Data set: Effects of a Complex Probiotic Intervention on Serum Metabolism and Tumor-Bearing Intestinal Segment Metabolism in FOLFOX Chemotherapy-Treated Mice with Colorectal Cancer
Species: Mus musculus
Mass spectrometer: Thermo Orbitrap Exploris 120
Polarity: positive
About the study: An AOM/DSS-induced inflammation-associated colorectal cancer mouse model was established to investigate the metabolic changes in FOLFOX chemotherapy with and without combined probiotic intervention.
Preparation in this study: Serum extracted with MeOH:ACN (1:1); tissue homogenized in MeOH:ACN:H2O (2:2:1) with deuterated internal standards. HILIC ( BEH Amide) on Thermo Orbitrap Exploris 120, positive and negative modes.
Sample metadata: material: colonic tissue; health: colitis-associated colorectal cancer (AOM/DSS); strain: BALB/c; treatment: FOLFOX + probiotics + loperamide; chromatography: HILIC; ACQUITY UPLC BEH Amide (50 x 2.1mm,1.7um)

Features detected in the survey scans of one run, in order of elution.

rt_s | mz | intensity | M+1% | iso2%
61 | 247.119 | 5.8e5 | - | -
61 | 140.118 | 5.3e5 | - | -
61 | 388.269 | 3.7e5 | 20 | -
61 | 124.024 | 3.2e5 | - | -
61 | 142.035 | 2.8e5 | - | -
61 | 139.915 | 2.3e5 | - | -
61 | 176.082 | 2.1e5 | - | -
61 | 254.111 | 8.6e5 | - | -
61 | 270.085 | 8.5e5 | - | -
61 | 453.344 | 3.9e5 | 27 | -
61 | 215.102 | 3.1e5 | - | -
61 | 469.408 | 2.3e5 | - | -
62 | 775.545 | 2.1e5 | - | -
62 | 188.176 | 2.0e5 | - | -
62 | 341.099 | 2.0e5 | - | -
63 | 262.140 | 1.2e6 | 10 | -
63 | 184.064 | 1.1e6 | - | -
63 | 375.130 | 3.5e5 | - | -
63 | 245.113 | 2.4e5 | - | -
63 | 222.020 | 2.4e5 | - | -
63 | 776.555 | 2.3e5 | - | -
63 | 111.091 | 2.0e5 | - | -
63 | 300.095 | 1.8e5 | - | -
63 | 351.216 | 1.8e5 | - | -
63 | 468.405 | 7.5e5 | - | -
63 | 490.389 | 4.6e5 | 36 | -
63 | 350.211 | 4.2e5 | - | -
63 | 96.922 | 3.2e5 | - | -
63 | 174.066 | 2.8e5 | - | -
63 | 239.103 | 2.1e5 | - | -
63 | 131.118 | 1.8e5 | - | -
64 | 307.074 | 1.0e6 | 17 | -
64 | 331.205 | 6.1e5 | 16 | -
64 | 161.071 | 3.5e5 | - | -
64 | 80.948 | 2.3e5 | - | -
64 | 275.048 | 2.2e5 | - | -
64 | 112.896 | 2.2e5 | - | -
64 | 323.109 | 2.1e5 | - | -
64 | 267.072 | 1.8e5 | - | -
65 | 204.097 | 4.1e5 | - | -
65 | 176.070 | 3.8e5 | - | -
65 | 156.984 | 2.6e5 | - | -
65 | 326.215 | 2.6e5 | - | -
65 | 650.440 | 2.3e5 | - | -
65 | 226.080 | 1.9e5 | - | -
65 | 242.054 | 1.9e5 | - | -
65 | 285.098 | 1.7e5 | - | -
65 | 218.081 | 1.9e6 | 12 | -
65 | 466.389 | 8.0e5 | 28 | -
65 | 79.230 | 4.3e5 | - | -
65 | 716.024 | 3.7e5 | - | -
65 | 79.008 | 3.7e5 | - | -
65 | 730.002 | 3.6e5 | - | -
65 | 720.019 | 3.3e5 | - | -
65 | 158.060 | 2.4e5 | - | -
65 | 89.071 | 2.0e5 | - | -
65 | 714.028 | 1.9e5 | - | -
66 | 733.996 | 7.9e5 | - | -
66 | 741.098 | 6.7e5 | - | -
66 | 735.993 | 6.5e5 | - | -
66 | 739.101 | 6.3e5 | - | -
66 | 731.999 | 6.2e5 | - | -
66 | 442.389 | 5.6e5 | 27 | -
66 | 743.095 | 5.2e5 | - | -
66 | 79.452 | 5.1e5 | - | -
66 | 718.022 | 4.0e5 | - | -
66 | 737.990 | 3.9e5 | - | -
66 | 745.092 | 3.8e5 | - | -
66 | 737.104 | 3.2e5 | - | -
66 | 739.987 | 1.9e5 | - | -
66 | 722.016 | 1.8e5 | - | -
66 | 267.058 | 1.8e5 | - | -
67 | 204.086 | 1.4e6 | 8 | -
67 | 113.034 | 1.3e6 | - | -
67 | 236.112 | 1.3e6 | 10 | -
67 | 245.076 | 1.2e6 | - | -
67 | 186.076 | 5.0e5 | - | -
67 | 344.041 | 3.4e5 | - | -
67 | 262.103 | 3.2e5 | - | -
67 | 450.047 | 2.1e5 | - | -
67 | 315.106 | 2.0e5 | - | -
67 | 675.093 | 1.9e5 | - | -
68 | 285.047 | 2.7e6 | - | -
68 | 177.043 | 2.3e6 | - | -
68 | 707.075 | 2.3e6 | 7 | -
68 | 179.040 | 2.2e6 | - | -
68 | 336.053 | 1.9e6 | - | -
68 | 287.044 | 1.7e6 | - | -
68 | 283.050 | 1.6e6 | - | -
68 | 342.044 | 1.2e6 | - | -
68 | 79.230 | 9.8e5 | - | -
68 | 444.056 | 9.6e5 | 19 | -
68 | 552.059 | 9.3e5 | - | -
68 | 499.057 | 8.6e5 | - | -
68 | 79.008 | 8.6e5 | - | -
68 | 553.058 | 8.1e5 | - | -
68 | 181.037 | 7.6e5 | - | -
68 | 79.452 | 7.6e5 | - | -
68 | 554.057 | 7.1e5 | 58 | 41
68 | 660.064 | 6.9e5 | - | -
